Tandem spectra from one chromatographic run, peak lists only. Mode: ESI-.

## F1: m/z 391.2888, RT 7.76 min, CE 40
ProductMz,INTENSITY
59.0125,100
301.7893,5

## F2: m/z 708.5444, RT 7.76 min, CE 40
ProductMz,INTENSITY
59.0126,34
61.9871,100
64.9144,7
83.0633,6
157.1054,6
406.3705,9
662.6085,70

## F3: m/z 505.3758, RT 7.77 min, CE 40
ProductMz,INTENSITY
59.0126,100
331.2670,2
445.3535,8

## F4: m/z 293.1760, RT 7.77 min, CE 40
ProductMz,INTENSITY
71.0128,7
96.9590,3
136.0878,17
177.0915,6
192.1148,21
193.1590,44
205.1235,5
218.0958,2
220.1461,52
221.1539,100
236.1048,71
249.1858,16
293.1759,36

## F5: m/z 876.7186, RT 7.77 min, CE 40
ProductMz,INTENSITY
61.9870,100
78.9578,82
80.9623,7
168.0421,15
255.2341,3
269.2670,2
301.8014,3
572.5907,2
653.3445,2
799.6709,4
801.6782,5
802.6823,30
841.1594,3

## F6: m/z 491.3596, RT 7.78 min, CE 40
ProductMz,INTENSITY
52.9737,67
141.0686,80
268.2406,91
301.7952,100
368.2950,76

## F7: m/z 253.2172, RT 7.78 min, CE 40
ProductMz,INTENSITY
123.0210,1
253.2172,100

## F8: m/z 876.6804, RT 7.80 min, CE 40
ProductMz,INTENSITY
61.9871,100
78.9578,82
80.9623,8
168.0422,13
169.0453,2
255.2333,3
301.7925,8
329.9997,2
774.9526,2
799.6699,4
800.6746,3
801.6779,4
802.6797,34
876.6855,2

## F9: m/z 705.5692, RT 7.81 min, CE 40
ProductMz,INTENSITY
59.0125,100
301.8030,3
662.6119,3

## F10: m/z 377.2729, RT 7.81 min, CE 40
ProductMz,INTENSITY
84.9873,18
117.1174,16
292.1516,17
301.7922,100
301.8254,19
361.6947,18

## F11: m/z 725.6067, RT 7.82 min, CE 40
ProductMz,INTENSITY
61.9871,100
301.7876,3

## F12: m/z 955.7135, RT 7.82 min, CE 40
ProductMz,INTENSITY
78.9577,28
126.0415,3
127.0005,6
141.0159,100
168.0411,7
281.2476,18
282.2527,9
301.7891,4
799.6651,21
881.6851,12

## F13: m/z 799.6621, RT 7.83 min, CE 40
ProductMz,INTENSITY
78.9579,100
168.0423,22
301.7813,4
799.6703,40

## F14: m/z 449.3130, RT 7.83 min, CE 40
ProductMz,INTENSITY
86.0183,75
150.0847,68
217.0422,74
258.7730,84
292.9999,98
301.8001,100
398.8403,79

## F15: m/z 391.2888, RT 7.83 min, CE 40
ProductMz,INTENSITY
59.0126,100
301.7812,6

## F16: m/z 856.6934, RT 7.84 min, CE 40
ProductMz,INTENSITY
78.9578,100
168.0419,22
206.9908,4
237.1152,3
301.8051,10
799.6679,56

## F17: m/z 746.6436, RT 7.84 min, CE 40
ProductMz,INTENSITY
55.9439,2
61.9215,2
61.9871,3
68.9946,4
83.0238,100
104.8599,2
112.9844,3
156.1943,2
261.7924,2
301.7809,10
586.8847,2
694.6089,3

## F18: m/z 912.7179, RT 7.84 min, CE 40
ProductMz,INTENSITY
71.0126,26
83.0240,100
89.0234,25
96.9591,14
101.0234,18
179.0569,13
315.1094,11
485.0351,12
487.2782,13
515.8685,14
672.6143,12
771.1448,14
775.0703,13
852.7022,62

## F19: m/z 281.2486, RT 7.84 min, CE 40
ProductMz,INTENSITY
70.3104,1
281.2484,100

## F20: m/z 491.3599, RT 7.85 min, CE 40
ProductMz,INTENSITY
68.4192,25
101.2297,21
106.4314,22
149.9128,24
223.0509,26
301.7796,100

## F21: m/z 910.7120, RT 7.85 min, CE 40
ProductMz,INTENSITY
83.0239,100
301.8039,4

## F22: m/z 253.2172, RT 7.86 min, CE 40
ProductMz,INTENSITY
177.1507,1
253.2172,100

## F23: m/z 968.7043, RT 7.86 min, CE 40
ProductMz,INTENSITY
71.0127,12
76.0381,6
89.0235,9
96.9592,10
137.8542,7
139.0055,10
141.0159,100
361.9365,7
826.6775,83
848.6518,34

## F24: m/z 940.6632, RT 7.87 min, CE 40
ProductMz,INTENSITY
68.9945,100
78.9580,5
97.8522,3
112.9845,94
281.2485,31
391.3575,15
647.2067,3
751.9341,2
880.6833,18

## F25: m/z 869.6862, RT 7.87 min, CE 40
ProductMz,INTENSITY
70.9293,16
71.0127,30
89.0234,23
95.0280,16
159.8683,17
301.7934,100
559.9617,20
646.6188,19
672.9347,16
826.6870,82

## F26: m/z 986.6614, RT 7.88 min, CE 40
ProductMz,INTENSITY
99.9249,3
100.9325,4
115.9195,100
158.9745,30
301.7906,6
536.9357,2
951.8223,2

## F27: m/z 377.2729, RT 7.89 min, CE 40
ProductMz,INTENSITY
53.0785,24
79.8830,21
138.0438,25
246.9083,23
285.7722,25
301.8014,100

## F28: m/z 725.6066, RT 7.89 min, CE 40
ProductMz,INTENSITY
61.9871,100

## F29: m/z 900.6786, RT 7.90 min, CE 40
ProductMz,INTENSITY
72.9919,100
78.9579,89
168.0424,16
301.7697,9
301.8049,12
395.3869,13
531.3824,11
631.4280,9
802.6332,8
813.6268,8
826.6866,40
897.5295,8

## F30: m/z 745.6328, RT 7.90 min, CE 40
ProductMz,INTENSITY
61.9871,100
181.9107,3
301.7977,11
447.4566,3
633.5514,4

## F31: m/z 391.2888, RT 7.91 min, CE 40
ProductMz,INTENSITY
59.0126,100

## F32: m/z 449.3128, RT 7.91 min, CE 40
ProductMz,INTENSITY
151.0009,52
224.1573,67
292.9913,62
301.7954,100

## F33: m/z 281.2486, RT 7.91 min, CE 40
ProductMz,INTENSITY
133.8577,1
281.2484,100

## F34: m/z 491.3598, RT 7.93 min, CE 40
ProductMz,INTENSITY
52.4591,59
55.7810,55
56.1963,58
63.3033,52
106.4064,55
110.2504,60
128.3748,67
145.0972,54
301.7960,100
310.1844,58

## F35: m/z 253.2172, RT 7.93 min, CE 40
ProductMz,INTENSITY
63.9368,1
253.2171,100

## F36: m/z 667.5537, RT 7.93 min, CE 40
ProductMz,INTENSITY
301.8132,100
460.4633,93
485.9939,89
550.7346,89

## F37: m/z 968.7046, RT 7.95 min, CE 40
ProductMz,INTENSITY
86.1056,20
96.9590,20
141.0160,100
301.7763,67
319.2684,21
358.8468,24
472.2551,24
487.6664,20
826.6805,79

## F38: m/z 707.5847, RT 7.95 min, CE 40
ProductMz,INTENSITY
59.0126,100
61.9872,9
94.0823,4
111.0221,5
138.1480,4
242.2129,4
301.7971,8
496.0556,4
647.6194,22

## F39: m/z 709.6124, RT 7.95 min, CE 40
ProductMz,INTENSITY
61.9871,100
663.6154,2

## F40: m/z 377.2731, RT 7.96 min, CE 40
ProductMz,INTENSITY
77.1111,29
95.9905,26
181.0842,26
184.7972,28
184.8174,29
210.9312,28
270.7387,25
301.7782,100
301.8202,56

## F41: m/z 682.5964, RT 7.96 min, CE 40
ProductMz,INTENSITY
59.0125,100
188.8792,8
265.0115,9
301.7942,17
303.2419,7
520.6940,8
588.9584,8

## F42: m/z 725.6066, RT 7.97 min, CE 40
ProductMz,INTENSITY
61.9870,100

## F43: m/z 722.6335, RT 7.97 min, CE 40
ProductMz,INTENSITY
61.9870,55
75.0079,19
197.8288,6
212.9512,5
272.2864,6
290.7042,7
301.7738,13
301.8138,10
337.3496,16
662.6105,100

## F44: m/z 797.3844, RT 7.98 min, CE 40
ProductMz,INTENSITY
61.9871,100
301.7987,7

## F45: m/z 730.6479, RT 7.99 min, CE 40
ProductMz,INTENSITY
83.0240,100
84.0654,3
112.0313,2
281.1371,3
471.7527,3
634.5911,3

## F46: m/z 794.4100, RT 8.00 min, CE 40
ProductMz,INTENSITY
55.9494,3
59.0125,100
280.0726,3
301.7800,11
314.7130,3
339.3966,3
472.4411,3
588.3258,3

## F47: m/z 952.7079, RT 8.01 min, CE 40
ProductMz,INTENSITY
107.9006,5
139.9106,5
141.0160,100
301.7917,10
599.4792,6
810.6878,9
946.3316,6

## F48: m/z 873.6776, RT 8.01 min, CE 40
ProductMz,INTENSITY
61.9871,100
78.9579,5
813.6829,2

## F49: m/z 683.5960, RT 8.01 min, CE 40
ProductMz,INTENSITY
61.9871,100
301.7850,2

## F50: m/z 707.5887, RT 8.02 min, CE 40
ProductMz,INTENSITY
59.0126,89
60.0162,3
71.9567,3
237.2224,6
238.2260,3
301.7835,5
348.3369,4
364.3613,3
390.3735,12
391.3774,20
407.3719,3
646.6144,5
647.4927,3
647.6180,100

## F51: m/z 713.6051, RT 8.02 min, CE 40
ProductMz,INTENSITY
61.9871,100

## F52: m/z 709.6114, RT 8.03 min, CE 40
ProductMz,INTENSITY
61.9871,100
301.7898,2

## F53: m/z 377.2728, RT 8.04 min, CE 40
ProductMz,INTENSITY
67.1562,24
92.6128,25
121.7163,24
133.1061,31
190.4568,26
196.7625,25
209.7594,26
301.7993,100
308.6180,25

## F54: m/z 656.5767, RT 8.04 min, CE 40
ProductMz,INTENSITY
84.0475,77
175.0108,62
275.8445,59
301.7950,100
360.1364,61
467.3489,72
593.9622,65

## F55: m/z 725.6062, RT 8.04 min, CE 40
ProductMz,INTENSITY
61.9871,100
301.7747,5
416.7861,2

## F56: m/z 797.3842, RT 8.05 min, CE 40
ProductMz,INTENSITY
61.9871,100

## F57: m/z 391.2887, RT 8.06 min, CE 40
ProductMz,INTENSITY
59.0125,100
301.7932,5

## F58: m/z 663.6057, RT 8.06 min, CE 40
ProductMz,INTENSITY
57.0156,29
70.9186,40
111.9030,31
194.0282,33
301.7801,45
333.1746,30
527.3576,32
620.6021,100

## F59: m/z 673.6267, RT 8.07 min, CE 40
ProductMz,INTENSITY
78.9580,39
86.0796,20
118.1374,18
177.0078,24
198.8510,22
255.2324,25
301.8040,100
555.1808,26
673.6324,45

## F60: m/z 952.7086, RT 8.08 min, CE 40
ProductMz,INTENSITY
108.0068,5
141.0159,100
149.1776,4
153.1064,4
271.9824,4
301.8033,18
451.2875,4
480.2841,5

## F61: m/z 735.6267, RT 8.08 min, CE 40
ProductMz,INTENSITY
61.9871,100
68.9947,3
83.0237,5
88.0030,3
112.9845,3
301.7895,2

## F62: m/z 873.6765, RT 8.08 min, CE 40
ProductMz,INTENSITY
61.9871,100
78.9578,23
168.0419,5
813.6859,11

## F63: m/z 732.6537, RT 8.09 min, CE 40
ProductMz,INTENSITY
59.0126,73
83.0242,9
98.0800,7
165.8178,6
182.2222,6
217.8192,6
241.0960,6
301.7965,9
309.8368,6
416.3906,10
418.4082,20
618.2135,7
672.6308,100
722.5906,6

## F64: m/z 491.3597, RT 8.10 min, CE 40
ProductMz,INTENSITY
229.9569,47
245.1174,53
301.7899,100
410.2824,53

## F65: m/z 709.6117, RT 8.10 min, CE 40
ProductMz,INTENSITY
61.9871,100

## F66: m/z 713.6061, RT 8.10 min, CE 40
ProductMz,INTENSITY
61.9871,100

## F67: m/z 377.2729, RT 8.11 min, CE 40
ProductMz,INTENSITY
55.2234,18
91.1586,15
147.7739,18
166.8184,17
175.5615,17
195.3816,22
241.2557,18
301.7970,100

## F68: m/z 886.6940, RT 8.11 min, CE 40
ProductMz,INTENSITY
61.9872,42
75.0078,20
78.9579,61
215.0802,19
281.2486,37
337.3109,65
364.9056,15
365.3424,100
812.6483,88

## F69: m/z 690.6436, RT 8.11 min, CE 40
ProductMz,INTENSITY
59.0126,100
301.7997,13
609.2003,3
630.6219,6
647.6202,4

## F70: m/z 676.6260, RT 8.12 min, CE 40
ProductMz,INTENSITY
60.5066,19
61.9871,100
301.8041,67
676.6267,49

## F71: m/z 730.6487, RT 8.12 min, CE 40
ProductMz,INTENSITY
83.0240,100
184.8698,3
229.7630,3
301.7716,7
301.8128,6
316.3725,3
565.6663,3

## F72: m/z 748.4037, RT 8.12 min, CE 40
ProductMz,INTENSITY
61.9872,3
75.0077,3
423.4208,100
748.4036,39

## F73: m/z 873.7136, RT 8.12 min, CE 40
ProductMz,INTENSITY
61.9870,30
68.9947,4
78.9578,100
96.9686,2
112.9848,3
168.0422,24
301.7842,3
799.6758,3
813.6863,42

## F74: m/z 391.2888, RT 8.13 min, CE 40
ProductMz,INTENSITY
59.0125,100
301.8095,3
331.2671,2

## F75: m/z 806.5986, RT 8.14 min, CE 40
ProductMz,INTENSITY
109.9467,3
115.9195,100
158.9745,31
229.1660,4
301.7750,12
301.8163,7
542.1698,4
618.6002,4
661.1345,5

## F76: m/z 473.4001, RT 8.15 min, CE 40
ProductMz,INTENSITY
51.1781,7
58.4472,6
301.7842,15
473.3987,100

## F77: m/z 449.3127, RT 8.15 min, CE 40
ProductMz,INTENSITY
56.4683,78
61.6415,83
83.1871,77
182.6581,85
240.9277,77
309.6172,100
322.3252,87

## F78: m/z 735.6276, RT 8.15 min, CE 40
ProductMz,INTENSITY
61.9870,100
88.0027,10
301.8073,4

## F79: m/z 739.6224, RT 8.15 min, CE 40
ProductMz,INTENSITY
61.9870,100
150.0784,3
226.7779,4
241.3052,3
242.1109,3
301.7686,3
301.8004,6
377.1074,3
381.8688,3
629.7018,3

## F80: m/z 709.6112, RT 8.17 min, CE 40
ProductMz,INTENSITY
61.9870,100

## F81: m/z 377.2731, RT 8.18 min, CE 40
ProductMz,INTENSITY
52.9857,44
60.9063,54
72.9821,47
165.0477,55
172.9050,53
301.7841,100
318.9049,52

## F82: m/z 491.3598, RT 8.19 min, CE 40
ProductMz,INTENSITY
56.4076,85
64.3674,84
68.9995,88
103.5257,86
136.6429,96
301.7854,100

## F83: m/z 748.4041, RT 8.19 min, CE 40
ProductMz,INTENSITY
301.8036,4
423.4207,100
748.4022,38

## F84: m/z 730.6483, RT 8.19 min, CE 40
ProductMz,INTENSITY
83.0239,100
301.7888,10
348.1127,5
531.9600,6

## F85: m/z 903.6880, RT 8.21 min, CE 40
ProductMz,INTENSITY
78.9579,100
94.9848,18
168.0421,22
258.2906,20
275.9033,20
301.7950,32
399.8252,19
843.6893,65

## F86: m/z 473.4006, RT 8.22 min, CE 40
ProductMz,INTENSITY
61.9873,13
301.7676,15
301.8069,17
419.0633,7
432.1281,8
473.4002,100

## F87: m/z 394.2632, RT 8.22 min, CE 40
ProductMz,INTENSITY
54.9902,15
59.0129,16
61.9870,100
85.0710,16
180.8467,17
263.2347,17
301.7920,24

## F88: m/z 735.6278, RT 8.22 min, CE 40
ProductMz,INTENSITY
61.9871,100
301.7721,2

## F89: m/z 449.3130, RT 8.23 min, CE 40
ProductMz,INTENSITY
51.4116,21
77.6314,21
291.0312,22
301.8035,100
367.0375,26

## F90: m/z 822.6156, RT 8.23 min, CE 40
ProductMz,INTENSITY
61.9871,100
192.7852,4
241.9492,5
264.0256,4
301.7960,7
359.7544,4
476.8296,4

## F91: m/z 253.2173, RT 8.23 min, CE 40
ProductMz,INTENSITY
235.2072,2
253.2170,100

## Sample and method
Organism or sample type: Homo sapiens; Rickettsia parkeri
MS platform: Thermo Q Exactive HF hybrid Orbitrap
Time: 4 days
Treatment: Rickettsia parkeri infection
Strain: A549
Material: A549 cells
Study: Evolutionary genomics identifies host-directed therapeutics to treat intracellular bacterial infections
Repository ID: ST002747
